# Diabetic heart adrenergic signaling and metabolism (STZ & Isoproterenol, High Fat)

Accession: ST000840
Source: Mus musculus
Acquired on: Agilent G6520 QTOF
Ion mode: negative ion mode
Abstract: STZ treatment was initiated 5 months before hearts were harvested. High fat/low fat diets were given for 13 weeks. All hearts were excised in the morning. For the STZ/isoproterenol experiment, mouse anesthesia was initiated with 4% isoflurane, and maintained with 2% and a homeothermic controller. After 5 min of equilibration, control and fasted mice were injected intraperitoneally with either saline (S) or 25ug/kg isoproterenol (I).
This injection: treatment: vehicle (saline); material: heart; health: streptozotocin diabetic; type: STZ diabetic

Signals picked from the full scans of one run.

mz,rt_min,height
295.231,2.04,2.0e3
700.537,2.04,1.8e3
893.585,2.04,9.3e2
431.297,2.04,8.9e2
446.178,2.06,4.1e3
134.042,2.06,2.2e3
847.609,2.06,1.0e3
132.991,2.06,9.9e2
115.036,2.06,9.4e2
366.321,2.06,8.7e2
123.007,2.07,2.3e3
648.608,2.07,2.2e3
345.268,2.07,1.6e3
308.268,2.07,1.3e3
312.281,2.07,9.6e2
170.025,2.07,8.8e2
213.117,2.09,2.9e3
225.015,2.09,1.6e3
338.312,2.09,9.3e2
617.541,2.09,9.0e2
426.343,2.09,8.6e2
285.091,2.11,3.3e3
646.594,2.11,3.0e3
599.215,2.11,2.9e3
660.242,2.11,2.5e3
298.039,2.11,2.5e3
359.105,2.11,1.6e3
211.120,2.11,8.3e2
286.090,2.11,8.1e2
371.055,2.12,4.0e3
149.003,2.12,3.0e3
634.596,2.12,3.0e3
263.107,2.12,3.0e3
224.020,2.12,2.8e3
675.501,2.12,2.4e3
708.613,2.12,2.1e3
403.289,2.12,2.1e3
694.612,2.12,2.0e3
473.368,2.12,2.0e3
405.286,2.12,1.4e3
166.035,2.12,1.3e3
91.019,2.12,1.3e3
446.354,2.12,1.3e3
299.033,2.12,1.2e3
621.581,2.12,1.1e3
404.290,2.12,9.8e2
551.322,2.14,4.0e3
108.991,2.14,2.7e3
698.504,2.14,2.0e3
314.084,2.14,1.9e3
751.528,2.14,1.9e3
899.598,2.14,1.9e3
777.540,2.14,1.8e3
699.498,2.14,1.6e3
762.526,2.14,8.6e2
748.509,2.16,4.6e3
222.089,2.16,4.4e3
847.590,2.16,3.4e3
302.057,2.16,3.2e3
441.250,2.16,2.8e3
850.477,2.16,2.6e3
593.340,2.16,2.1e3
774.527,2.16,1.9e3
776.540,2.16,1.8e3
726.527,2.16,1.8e3
724.510,2.16,1.5e3
850.618,2.16,1.5e3
592.336,2.16,1.3e3
834.562,2.16,1.2e3
930.528,2.16,1.1e3
819.576,2.16,1.0e3
746.497,2.16,9.0e2
247.033,2.16,9.0e2
859.576,2.16,8.1e2
707.508,2.17,4.4e3
820.551,2.17,3.0e3
632.497,2.17,2.2e3
281.033,2.17,2.0e3
423.129,2.17,1.8e3
937.981,2.17,1.4e3
816.531,2.17,1.3e3
767.524,2.17,1.3e3
835.609,2.17,1.3e3
634.585,2.17,1.2e3
513.321,2.17,1.2e3
304.053,2.17,1.1e3
808.550,2.17,1.1e3
256.053,2.17,1.0e3
1035.729,2.17,9.6e2
761.533,2.17,9.5e2
782.536,2.17,9.0e2
804.556,2.17,9.0e2
419.278,2.19,2.1e3
589.304,2.19,2.0e3
674.570,2.19,1.6e3
449.163,2.19,1.6e3
613.406,2.19,1.4e3
935.593,2.19,9.6e2
797.540,2.19,8.0e2
1121.669,2.21,4.3e3
279.032,2.21,4.0e3
445.353,2.21,1.9e3
1009.720,2.21,1.4e3
837.611,2.21,1.0e3
825.585,2.21,9.1e2
828.562,2.21,8.3e2
639.423,2.22,2.0e3
243.053,2.22,1.5e3
1017.196,2.22,1.3e3
737.320,2.22,1.2e3
422.135,2.22,1.2e3
767.533,2.22,1.2e3
696.571,2.22,1.2e3
1015.201,2.22,1.1e3
407.252,2.22,8.7e2
733.528,2.24,2.4e3
421.289,2.24,2.4e3
124.002,2.24,2.2e3
717.521,2.24,1.3e3
691.958,2.24,1.2e3
603.510,2.26,4.2e3
1159.963,2.26,2.0e3
735.540,2.26,1.1e3
858.575,2.26,8.7e2
604.510,2.27,3.4e3
991.927,2.27,2.5e3
419.281,2.27,1.4e3
827.555,2.27,1.0e3
665.480,2.27,1.0e3
687.540,2.29,4.3e3
737.548,2.29,1.2e3
761.548,2.29,1.2e3
449.324,2.29,9.9e2
631.967,2.29,9.1e2
690.521,2.29,8.8e2
755.520,2.31,4.6e3
689.498,2.31,2.3e3
1112.957,2.31,2.0e3
759.543,2.31,1.4e3
938.966,2.31,1.2e3
613.882,2.31,1.0e3
877.925,2.31,9.9e2
718.532,2.31,8.0e2
711.543,2.32,4.0e3
635.192,2.32,2.9e3
1121.989,2.32,1.7e3
646.568,2.32,1.4e3
1009.977,2.32,1.3e3
739.571,2.32,1.3e3
691.504,2.32,1.1e3
700.580,2.32,1.1e3
1161.961,2.32,9.9e2
745.539,2.32,8.0e2
116.924,2.34,4.5e3
668.556,2.34,3.2e3
136.886,2.34,2.6e3
751.548,2.34,2.2e3
713.553,2.34,1.8e3
697.539,2.34,1.2e3
993.925,2.34,1.0e3
696.583,2.34,1.0e3
298.037,2.34,9.3e2
135.889,2.34,8.3e2
321.065,2.36,3.9e3
841.944,2.36,3.7e3
660.241,2.36,2.0e3
515.137,2.36,1.8e3
395.084,2.36,1.7e3
501.084,2.36,1.1e3
635.459,2.36,9.8e2
93.031,2.37,4.1e3
277.051,2.37,2.1e3
519.098,2.37,1.7e3
327.108,2.37,1.2e3
368.235,2.37,9.8e2
516.288,2.39,3.9e3
355.100,2.39,3.3e3
357.098,2.39,1.5e3
537.259,2.39,9.8e2
331.256,2.40,3.0e3
271.091,2.40,2.0e3
289.050,2.40,1.6e3
512.226,2.40,1.5e3
594.338,2.40,1.4e3
146.075,2.40,1.0e3
612.312,2.42,4.1e3
1000.543,2.42,4.0e3
551.291,2.42,3.9e3
596.288,2.42,3.6e3
1002.556,2.42,3.2e3
1014.555,2.42,3.0e3
662.298,2.42,2.9e3
574.302,2.42,2.9e3
1024.544,2.42,2.5e3
484.241,2.42,2.5e3
277.207,2.42,2.5e3
500.342,2.42,2.3e3
579.538,2.42,2.2e3
329.236,2.42,2.1e3
1003.572,2.42,1.9e3
